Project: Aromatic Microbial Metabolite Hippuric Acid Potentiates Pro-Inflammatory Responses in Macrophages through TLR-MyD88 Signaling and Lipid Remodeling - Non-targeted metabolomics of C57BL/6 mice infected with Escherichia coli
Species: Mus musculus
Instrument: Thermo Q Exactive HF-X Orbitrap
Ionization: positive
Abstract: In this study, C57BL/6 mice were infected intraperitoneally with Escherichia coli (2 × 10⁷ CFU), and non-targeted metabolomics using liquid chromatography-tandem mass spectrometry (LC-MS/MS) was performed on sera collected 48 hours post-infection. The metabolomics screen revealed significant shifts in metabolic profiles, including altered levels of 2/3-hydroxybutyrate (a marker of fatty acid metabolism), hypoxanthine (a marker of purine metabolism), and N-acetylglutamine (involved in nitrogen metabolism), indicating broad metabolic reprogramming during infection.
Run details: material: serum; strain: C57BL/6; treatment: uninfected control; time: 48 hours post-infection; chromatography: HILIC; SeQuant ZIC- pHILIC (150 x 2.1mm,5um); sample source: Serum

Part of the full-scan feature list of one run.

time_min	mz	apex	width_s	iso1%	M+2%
16.14	625.790	6.7e5	15	-	-
16.14	403.886	5.9e5	19	-	-
16.14	95.217	5.6e5	15	-	-
16.14	168.928	5.5e5	18	-	-
16.14	742.759	5.1e5	10	-	-
16.14	622.360	5.0e5	18	-	-
16.14	307.897	4.9e5	9	-	-
16.14	54.092	4.3e5	17	-	-
16.14	560.811	4.1e5	16	-	-
16.14	717.333	4.1e5	16	-	-
16.14	655.332	4.1e5	11	118	-
16.14	516.847	4.0e5	21	-	-
16.14	709.785	3.7e5	12	-	-
16.14	245.079	3.6e5	22	-	-
16.14	572.821	3.4e5	13	-	-
16.14	61.422	3.4e5	12	-	-
16.14	61.423	3.1e5	12	-	-
16.16	392.846	1.8e6	25	-	-
16.16	477.847	8.7e5	13	-	-
16.16	104.009	8.4e5	25	-	-
16.16	348.882	7.1e5	29	-	-
16.16	465.887	6.0e5	11	-	-
16.16	591.359	5.4e5	13	-	-
16.16	128.529	5.1e5	9	-	-
16.16	168.964	4.4e5	18	-	-
16.16	487.869	4.3e5	16	-	-
16.16	728.324	4.0e5	12	-	-
16.16	664.851	3.9e5	12	-	-
16.16	531.833	3.8e5	12	-	-
16.18	169.950	1.6e6	20	-	-
16.18	169.980	5.0e5	20	-	-
16.18	466.888	3.5e5	8	-	-
16.18	629.845	3.1e5	11	-	-
16.20	184.920	5.7e6	4	-	-
16.20	168.951	8.9e5	9	-	-
16.20	128.946	8.3e5	19	-	-
16.20	578.847	3.7e5	27	-	-
16.22	78.956	3.1e6	4	-	-
16.22	568.785	8.4e5	12	-	-
16.22	128.962	6.6e5	8	-	-
